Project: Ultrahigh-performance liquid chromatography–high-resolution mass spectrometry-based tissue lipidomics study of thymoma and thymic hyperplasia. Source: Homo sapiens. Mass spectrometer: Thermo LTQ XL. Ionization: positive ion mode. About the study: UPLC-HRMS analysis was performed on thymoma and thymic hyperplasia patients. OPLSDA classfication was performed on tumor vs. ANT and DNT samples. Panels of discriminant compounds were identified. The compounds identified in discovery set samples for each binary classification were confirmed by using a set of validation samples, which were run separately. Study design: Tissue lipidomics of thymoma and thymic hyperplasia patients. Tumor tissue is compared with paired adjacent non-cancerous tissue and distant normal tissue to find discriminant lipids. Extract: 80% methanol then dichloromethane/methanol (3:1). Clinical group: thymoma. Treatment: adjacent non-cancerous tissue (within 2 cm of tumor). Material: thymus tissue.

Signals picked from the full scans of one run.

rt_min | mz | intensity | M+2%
0.67 | 644.451 | 5.2e5 | 5
0.67 | 432.248 | 3.6e5 | -
0.67 | 432.229 | 2.6e5 | -
0.68 | 288.289 | 1.5e7 | 1
0.68 | 230.248 | 8.6e5 | -
0.68 | 658.465 | 2.0e5 | -
0.70 | 301.284 | 5.9e5 | -
0.70 | 286.310 | 1.8e5 | -
0.70 | 304.299 | 9.4e4 | -
0.71 | 244.263 | 8.0e5 | -
0.73 | 272.259 | 7.3e5 | -
0.73 | 530.231 | 1.1e5 | -
0.73 | 256.263 | 9.8e4 | -
0.73 | 288.282 | 8.6e4 | -
0.74 | 346.331 | 3.7e6 | 1
0.74 | 304.284 | 1.3e6 | 1
0.74 | 390.357 | 7.0e5 | -
0.74 | 102.127 | 5.5e5 | -
0.74 | 294.206 | 3.1e5 | -
0.74 | 322.237 | 1.8e5 | -
0.76 | 302.305 | 7.7e6 | 1
0.76 | 100.075 | 2.3e5 | -
0.77 | 258.279 | 5.4e5 | -
0.77 | 130.158 | 1.6e5 | -
0.77 | 218.211 | 7.9e4 | -
0.79 | 316.321 | 9.1e6 | 1
0.79 | 296.258 | 8.5e4 | -
0.79 | 314.342 | 7.6e4 | 35
0.80 | 272.295 | 4.8e5 | -
0.80 | 368.424 | 3.2e5 | -
0.80 | 329.316 | 1.9e5 | -
0.80 | 389.111 | 1.8e5 | -
0.80 | 279.159 | 1.7e5 | -
0.80 | 444.331 | 1.7e5 | -
0.80 | 476.275 | 1.3e5 | -
0.82 | 526.292 | 1.2e6 | -
0.82 | 400.305 | 2.4e5 | -
0.82 | 370.331 | 1.6e5 | -
0.82 | 396.331 | 8.6e4 | -
0.82 | 325.320 | 7.9e4 | -
0.82 | 406.137 | 7.5e4 | -
0.83 | 532.353 | 8.6e5 | 2
0.83 | 544.338 | 7.6e5 | -
0.83 | 356.279 | 1.1e5 | -
0.83 | 415.388 | 1.0e5 | -
0.85 | 502.293 | 7.2e6 | 3
0.85 | 520.339 | 2.3e6 | 2
0.85 | 332.315 | 6.9e5 | 10
0.85 | 300.289 | 2.4e5 | -
0.85 | 418.388 | 2.4e5 | -
0.85 | 368.315 | 1.5e5 | -
0.85 | 1003.576 | 1.2e5 | -
0.85 | 413.373 | 1.0e5 | -
0.86 | 374.362 | 1.8e6 | 1
0.86 | 528.307 | 8.7e5 | -
0.86 | 284.331 | 2.3e5 | -
0.86 | 979.575 | 1.5e5 | 15
0.86 | 324.289 | 1.1e5 | -
0.88 | 478.292 | 6.3e6 | 2
0.88 | 330.336 | 6.3e6 | 1
0.88 | 502.337 | 8.0e4 | -
0.89 | 400.378 | 5.4e5 | -
0.89 | 550.445 | 4.3e5 | 3
0.89 | 286.310 | 2.6e5 | -
0.89 | 814.616 | 1.6e5 | 14
0.89 | 688.518 | 1.1e5 | -
0.91 | 530.346 | 1.2e7 | -
0.91 | 502.314 | 9.9e6 | 6
0.91 | 356.352 | 1.7e6 | 1
0.91 | 485.289 | 1.0e6 | 2
0.91 | 986.597 | 3.7e5 | 14
0.91 | 644.492 | 1.4e5 | -
0.92 | 600.466 | 2.2e5 | 7
0.92 | 558.376 | 1.2e5 | -
0.94 | 336.326 | 8.3e5 | -
0.94 | 512.414 | 3.5e5 | -
0.94 | 556.440 | 2.7e5 | 3
0.95 | 352.321 | 2.1e6 | 1
0.95 | 399.394 | 1.2e6 | 1
0.95 | 468.388 | 3.4e5 | -
0.95 | 353.351 | 9.6e4 | -
0.97 | 496.339 | 2.0e6 | 1
0.97 | 397.378 | 1.6e6 | -
0.97 | 522.355 | 1.2e6 | 2
0.97 | 530.329 | 9.4e5 | -
0.97 | 424.362 | 3.1e5 | -
0.98 | 454.292 | 3.9e5 | -
0.98 | 534.449 | 1.7e5 | 3
0.98 | 326.305 | 1.4e5 | -
0.98 | 526.429 | 7.9e4 | -
1.00 | 480.308 | 3.0e6 | 2
1.00 | 380.336 | 2.9e5 | -
1.00 | 121.122 | 1.1e5 | -
1.02 | 336.310 | 2.5e5 | -
1.02 | 482.403 | 9.3e4 | -
1.02 | 364.341 | 8.1e4 | -
1.03 | 402.393 | 7.5e5 | 1
1.03 | 326.378 | 2.9e5 | -
1.03 | 438.378 | 1.4e5 | -
1.03 | 328.320 | 1.1e5 | -
1.03 | 312.362 | 8.9e4 | -
1.05 | 358.367 | 4.8e6 | 2
1.05 | 506.322 | 1.1e5 | -
1.05 | 292.284 | 8.0e4 | -
1.06 | 280.263 | 2.4e5 | -
1.06 | 429.368 | 1.8e5 | -
1.06 | 394.352 | 1.3e5 | -
1.08 | 102.127 | 3.0e5 | -
1.08 | 578.476 | 1.2e5 | -
1.10 | 512.335 | 1.9e5 | 3
1.10 | 314.341 | 1.6e5 | -
1.10 | 369.383 | 9.9e4 | -
1.10 | 350.326 | 8.3e4 | -
1.13 | 399.394 | 1.3e6 | 1
1.13 | 354.336 | 9.1e5 | 1
1.13 | 284.331 | 1.1e5 | -
1.13 | 336.325 | 7.7e4 | -
1.15 | 461.272 | 2.6e5 | -
1.15 | 270.315 | 1.2e5 | -
1.15 | 186.043 | 8.1e4 | -
1.15 | 113.107 | 7.6e4 | -
1.16 | 102.127 | 3.1e5 | -
1.16 | 572.393 | 1.1e5 | 3
1.21 | 431.384 | 4.2e6 | 2
1.23 | 228.196 | 2.6e6 | -
1.23 | 173.132 | 2.4e5 | -
1.23 | 227.212 | 1.6e5 | -
1.23 | 209.153 | 9.9e4 | -
1.23 | 226.180 | 9.8e4 | 19
1.25 | 524.370 | 3.2e5 | 2
1.26 | 282.279 | 8.9e5 | 1
1.26 | 563.550 | 5.1e5 | 3
1.26 | 299.305 | 1.2e5 | -
1.28 | 508.338 | 8.1e4 | -
1.30 | 482.323 | 3.1e5 | -
1.30 | 304.261 | 1.1e5 | -
1.31 | 408.308 | 2.0e6 | 1
1.31 | 353.266 | 4.7e5 | -
1.31 | 424.282 | 2.9e5 | 2
1.31 | 437.192 | 9.8e4 | -
1.33 | 244.191 | 1.7e6 | -
1.33 | 386.326 | 4.7e5 | 1
1.33 | 685.518 | 2.5e5 | 5
1.33 | 515.394 | 9.1e4 | -
1.34 | 691.528 | 2.5e5 | 4
1.34 | 348.310 | 1.4e5 | -
1.43 | 460.268 | 5.2e5 | 2
1.43 | 572.393 | 1.4e5 | 3
1.44 | 102.127 | 2.4e5 | -
1.46 | 334.310 | 1.3e5 | -
1.46 | 177.033 | 1.1e5 | -
1.46 | 558.435 | 9.1e4 | 3
1.67 | 113.107 | 8.9e4 | -
1.67 | 167.012 | 8.4e4 | -
1.69 | 102.127 | 2.9e5 | -
1.69 | 459.414 | 1.2e5 | -
1.72 | 500.466 | 1.0e5 | 2
1.74 | 102.127 | 2.0e5 | -
1.78 | 284.294 | 1.1e5 | -
1.80 | 310.310 | 1.5e5 | -
1.80 | 593.596 | 7.6e4 | 4
1.86 | 102.127 | 2.0e5 | -
1.86 | 391.284 | 1.9e5 | 1
1.88 | 436.341 | 1.9e5 | 2
1.89 | 456.440 | 2.3e6 | 4
1.95 | 336.325 | 4.5e5 | 1
1.95 | 671.644 | 1.1e5 | 6
2.02 | 741.582 | 3.7e5 | 6
2.02 | 381.297 | 2.9e5 | 1
2.02 | 747.591 | 2.6e5 | 5
2.02 | 739.605 | 1.2e5 | 7
2.02 | 376.341 | 7.8e4 | -
2.04 | 429.278 | 8.4e4 | 2
2.06 | 742.635 | 1.2e5 | -
2.07 | 368.424 | 8.0e4 | -
2.09 | 102.127 | 1.4e5 | -
2.11 | 770.667 | 1.9e5 | 6
2.15 | 102.127 | 2.2e5 | -
2.15 | 177.033 | 1.1e5 | -
2.15 | 113.107 | 8.0e4 | -
2.25 | 102.127 | 2.7e5 | -
2.27 | 102.127 | 2.8e5 | -
2.27 | 177.033 | 1.2e5 | -
2.28 | 962.671 | 1.5e5 | 13
2.30 | 174.160 | 7.7e4 | -
2.34 | 177.033 | 1.2e5 | -
2.36 | 118.086 | 8.1e4 | -
2.46 | 113.107 | 1.0e5 | -
2.46 | 174.160 | 7.9e4 | -
2.46 | 311.013 | 7.6e4 | -
2.48 | 102.127 | 2.9e5 | -
2.50 | 118.086 | 7.7e4 | -
2.54 | 115.122 | 7.5e4 | -
2.58 | 102.127 | 2.7e5 | -
2.62 | 102.127 | 2.9e5 | -
2.64 | 177.033 | 1.2e5 | -
2.64 | 113.107 | 9.9e4 | -
2.64 | 118.086 | 7.8e4 | -
2.66 | 528.497 | 1.2e5 | 3
2.70 | 113.107 | 9.5e4 | -
2.72 | 102.127 | 2.8e5 | -
2.72 | 177.033 | 1.2e5 | -
2.74 | 102.127 | 2.8e5 | -
2.74 | 118.086 | 8.0e4 | -
2.78 | 102.127 | 2.7e5 | -
2.78 | 174.160 | 7.9e4 | -
2.82 | 177.033 | 1.1e5 | -
2.93 | 360.323 | 2.9e5 | 1
2.93 | 697.656 | 1.6e5 | 7
2.94 | 675.676 | 8.8e6 | 12
2.94 | 338.341 | 4.6e6 | 2
2.94 | 484.471 | 2.3e6 | 4
2.94 | 355.368 | 7.0e5 | 2
2.94 | 735.653 | 1.2e5 | 7
3.01 | 383.399 | 2.1e5 | 1
3.06 | 102.127 | 2.4e5 | -
3.17 | 102.127 | 2.6e5 | -
3.25 | 102.127 | 2.7e5 | -
3.25 | 174.160 | 8.0e4 | -
3.27 | 177.033 | 1.2e5 | -
3.29 | 102.127 | 2.9e5 | -
3.31 | 115.122 | 8.1e4 | -
3.54 | 113.107 | 1.1e5 | -
3.56 | 118.086 | 7.7e4 | -
3.68 | 102.127 | 2.9e5 | -
3.68 | 118.085 | 8.0e4 | -
3.74 | 556.528 | 1.3e5 | 4
3.78 | 102.127 | 2.8e5 | -
3.80 | 113.107 | 1.0e5 | -
3.82 | 118.086 | 7.9e4 | -
3.82 | 115.122 | 7.5e4 | -
3.84 | 102.127 | 3.0e5 | -
3.84 | 113.107 | 9.6e4 | -
3.86 | 118.086 | 7.8e4 | -
3.88 | 113.107 | 9.9e4 | -
3.98 | 177.033 | 1.2e5 | -
4.00 | 698.498 | 5.0e5 | 6
4.00 | 670.467 | 1.9e5 | 6
4.06 | 113.107 | 1.0e5 | -
4.08 | 102.127 | 3.0e5 | -
4.10 | 177.033 | 1.2e5 | -
4.16 | 556.528 | 9.4e5 | 5
4.16 | 102.127 | 2.7e5 | -
4.17 | 429.372 | 5.1e5 | 2
4.17 | 448.389 | 1.1e5 | 2
4.17 | 492.439 | 9.5e4 | 2
4.25 | 102.127 | 3.1e5 | -
4.25 | 431.351 | 9.0e4 | 2
4.27 | 476.408 | 1.7e5 | 2
4.31 | 113.107 | 9.5e4 | -
4.31 | 118.086 | 7.9e4 | -
4.37 | 102.127 | 3.0e5 | -
4.42 | 121.122 | 9.6e4 | -
4.43 | 512.502 | 1.3e7 | 6
4.47 | 512.485 | 7.9e4 | -
4.50 | 102.127 | 3.1e5 | -
4.55 | 102.127 | 3.1e5 | -
4.57 | 538.517 | 7.7e4 | 4
4.59 | 462.145 | 1.9e5 | 13
4.59 | 113.107 | 9.7e4 | -
4.60 | 102.127 | 3.4e5 | -
4.64 | 102.127 | 3.2e5 | -
4.70 | 174.160 | 8.4e4 | -
4.72 | 436.341 | 1.1e5 | -
4.74 | 118.086 | 7.7e4 | -
4.76 | 102.127 | 3.3e5 | -
4.76 | 113.107 | 9.9e4 | -
4.80 | 118.086 | 7.8e4 | -
4.90 | 177.033 | 1.1e5 | -
4.92 | 174.160 | 8.4e4 | -
4.93 | 102.127 | 3.4e5 | -
4.95 | 177.033 | 1.1e5 | -
4.95 | 113.107 | 9.1e4 | -
5.09 | 584.560 | 1.8e5 | 4
5.09 | 177.033 | 1.1e5 | -
5.13 | 526.518 | 1.1e5 | 3
5.13 | 118.086 | 8.6e4 | -
5.15 | 102.127 | 3.3e5 | -
5.23 | 118.085 | 7.9e4 | -
5.27 | 118.086 | 8.3e4 | -
5.29 | 102.127 | 3.4e5 | -
5.32 | 102.127 | 3.3e5 | -
5.34 | 726.530 | 3.1e5 | 5
5.34 | 177.033 | 1.1e5 | -
5.36 | 698.498 | 1.3e5 | 5
5.44 | 536.502 | 1.6e5 | 3
5.44 | 730.537 | 9.2e4 | 6
5.51 | 250.956 | 9.8e4 | 1
5.51 | 121.122 | 8.6e4 | -
5.53 | 102.127 | 3.7e5 | -
5.53 | 416.364 | 3.4e5 | 2
5.53 | 311.013 | 1.6e5 | -
5.53 | 177.033 | 1.6e5 | -
5.57 | 102.127 | 3.4e5 | -
5.57 | 806.569 | 3.3e5 | 7
5.59 | 584.560 | 9.0e5 | 5
5.59 | 113.107 | 9.0e4 | -
5.59 | 174.160 | 8.7e4 | -
5.59 | 145.169 | 8.1e4 | -
5.60 | 756.552 | 1.1e5 | -
5.60 | 118.086 | 8.8e4 | -
5.64 | 102.127 | 3.3e5 | -
5.68 | 121.122 | 8.9e4 | -
5.69 | 369.351 | 8.7e4 | -
5.71 | 689.558 | 1.0e5 | 4
5.77 | 102.127 | 3.0e5 | -
5.81 | 102.127 | 3.1e5 | -
5.83 | 782.569 | 2.3e5 | 6
5.85 | 102.127 | 3.2e5 | -
5.90 | 540.520 | 1.2e5 | 5
5.90 | 540.550 | 8.6e4 | 7
5.93 | 540.534 | 1.2e7 | 7
5.96 | 102.127 | 3.1e5 | -
5.96 | 121.122 | 1.1e5 | -
6.00 | 118.085 | 8.2e4 | -
6.01 | 102.127 | 3.2e5 | -
6.10 | 536.165 | 5.6e5 | 27
6.14 | 102.127 | 3.2e5 | -
6.16 | 102.127 | 3.1e5 | -
6.17 | 240.268 | 8.1e4 | -
6.19 | 429.372 | 2.1e5 | -
6.21 | 430.379 | 8.8e5 | 3
6.21 | 445.366 | 1.5e5 | 2
6.25 | 102.127 | 3.2e5 | -
6.25 | 177.033 | 1.1e5 | -
6.29 | 121.122 | 9.1e4 | -
6.30 | 806.568 | 1.2e5 | 14
6.32 | 102.127 | 3.2e5 | -
6.32 | 118.086 | 8.6e4 | -
6.38 | 121.122 | 8.3e4 | -
6.40 | 102.127 | 3.3e5 | -
6.40 | 177.033 | 1.1e5 | -
6.42 | 174.160 | 8.7e4 | -
6.46 | 113.107 | 9.2e4 | -
6.48 | 102.127 | 3.3e5 | -
6.53 | 102.127 | 3.0e5 | -
6.59 | 121.122 | 8.3e4 | -
6.63 | 703.575 | 3.3e6 | 10
6.63 | 706.537 | 3.9e5 | 5
6.70 | 118.086 | 8.0e4 | -
6.70 | 113.107 | 7.8e4 | -
6.74 | 102.127 | 2.9e5 | -
6.81 | 732.553 | 3.5e5 | 5
6.83 | 782.569 | 2.0e6 | 12
6.85 | 121.122 | 9.4e4 | -
6.88 | 121.122 | 8.4e4 | -
6.90 | 102.127 | 3.0e5 | -
6.92 | 808.585 | 5.0e5 | 8
6.92 | 177.033 | 1.1e5 | -
6.92 | 118.086 | 8.0e4 | -
6.94 | 121.122 | 8.7e4 | -
6.96 | 538.518 | 2.5e5 | -
7.01 | 102.127 | 3.2e5 | -
7.01 | 177.033 | 1.1e5 | -
7.03 | 113.107 | 8.3e4 | -
7.11 | 118.086 | 7.4e4 | -
7.14 | 121.122 | 1.0e5 | -
7.18 | 758.570 | 6.0e6 | 12
7.28 | 784.584 | 1.1e6 | 10
7.30 | 740.522 | 2.5e5 | 5
7.32 | 102.127 | 2.8e5 | -
7.33 | 177.033 | 1.1e5 | -
7.35 | 121.122 | 9.4e4 | -
7.39 | 118.085 | 7.7e4 | -
7.39 | 113.107 | 7.6e4 | -
7.41 | 705.590 | 4.8e5 | 5
7.41 | 766.536 | 1.4e5 | 7
7.42 | 612.591 | 3.0e5 | 4
7.42 | 660.555 | 2.5e5 | 6
7.42 | 632.523 | 1.9e5 | 4
7.46 | 121.122 | 8.8e4 | -
7.52 | 102.127 | 3.0e5 | -
7.54 | 904.590 | 1.7e5 | 8
7.54 | 174.160 | 8.1e4 | -
7.56 | 177.033 | 1.0e5 | -
7.56 | 494.564 | 9.3e4 | 2
7.63 | 102.127 | 3.2e5 | -
7.65 | 102.127 | 3.1e5 | -
7.65 | 720.553 | 1.6e5 | 5
7.65 | 177.033 | 1.1e5 | -
7.65 | 118.086 | 8.0e4 | -
7.67 | 121.122 | 8.4e4 | -
7.69 | 716.522 | 2.5e5 | 5
7.69 | 118.086 | 8.4e4 | -
7.69 | 113.107 | 8.0e4 | -
7.78 | 742.537 | 1.4e5 | 6
7.78 | 810.599 | 9.0e4 | 7
7.78 | 145.169 | 7.4e4 | -
7.82 | 102.127 | 3.2e5 | -
7.86 | 121.122 | 9.4e4 | -
7.93 | 113.107 | 7.9e4 | -
7.95 | 568.565 | 5.7e6 | 8
7.96 | 610.183 | 6.0e5 | 35
7.96 | 121.122 | 1.0e5 | -
8.01 | 177.033 | 9.8e4 | -
8.07 | 768.588 | 9.1e4 | 7
8.08 | 177.033 | 1.0e5 | -
8.10 | 102.127 | 3.2e5 | -
8.10 | 794.604 | 1.2e5 | 8
8.10 | 121.122 | 9.7e4 | -
